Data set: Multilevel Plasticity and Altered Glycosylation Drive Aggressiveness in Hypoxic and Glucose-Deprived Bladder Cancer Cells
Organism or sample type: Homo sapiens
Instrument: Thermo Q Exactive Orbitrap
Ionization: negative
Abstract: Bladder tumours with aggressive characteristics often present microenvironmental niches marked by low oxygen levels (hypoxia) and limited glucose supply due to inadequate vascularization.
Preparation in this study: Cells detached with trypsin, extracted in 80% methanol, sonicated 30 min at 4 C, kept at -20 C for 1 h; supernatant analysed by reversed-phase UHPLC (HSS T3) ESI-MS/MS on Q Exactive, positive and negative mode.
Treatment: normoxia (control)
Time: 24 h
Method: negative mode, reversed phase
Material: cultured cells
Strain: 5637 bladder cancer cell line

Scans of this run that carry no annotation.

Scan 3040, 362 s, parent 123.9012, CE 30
# Top (over 70%)
87.924
# High (30 to 70%)
123.901
# Mid (10 to 30%)
105.935,52.965

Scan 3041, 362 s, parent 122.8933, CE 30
# Top (over 70%)
122.893
# Mid (10 to 30%)
87.924,114.885,78.997
# Low (up to 10%)
92.037,87.115,67.022

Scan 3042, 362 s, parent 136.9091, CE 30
# Top (over 70%)
92.919
# Low (up to 10%)
93.033,108.021

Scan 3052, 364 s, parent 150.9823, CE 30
# Top (over 70%)
106.992
# High (30 to 70%)
63.002,136.016
# Mid (10 to 30%)
122.951,61.987
# Low (up to 10%)
104.927,103.919,106.957

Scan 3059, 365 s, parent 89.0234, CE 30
# Top (over 70%)
89.023
# Low (up to 10%)
70.736,86.147,57.969

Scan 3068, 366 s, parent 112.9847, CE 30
# Top (over 70%)
68.995

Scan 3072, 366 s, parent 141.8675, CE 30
# Top (over 70%)
141.867
# Mid (10 to 30%)
123.901
# Low (up to 10%)
99.925

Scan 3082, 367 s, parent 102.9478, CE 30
# Top (over 70%)
87.924
# Mid (10 to 30%)
59.013,84.992,60.887

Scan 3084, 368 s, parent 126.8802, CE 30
# Top (over 70%)
126.880
# Low (up to 10%)
83.049,114.909,84.120,62.022

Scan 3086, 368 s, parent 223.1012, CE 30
# Top (over 70%)
96.959,61.987,223.101
# High (30 to 70%)
102.932
# Mid (10 to 30%)
179.922,165.070
# Low (up to 10%)
103.930,118.918

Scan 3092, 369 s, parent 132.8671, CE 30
# Top (over 70%)
132.867
# Mid (10 to 30%)
68.995
# Low (up to 10%)
61.987,112.984,115.003

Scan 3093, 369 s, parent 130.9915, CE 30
# Top (over 70%)
61.987
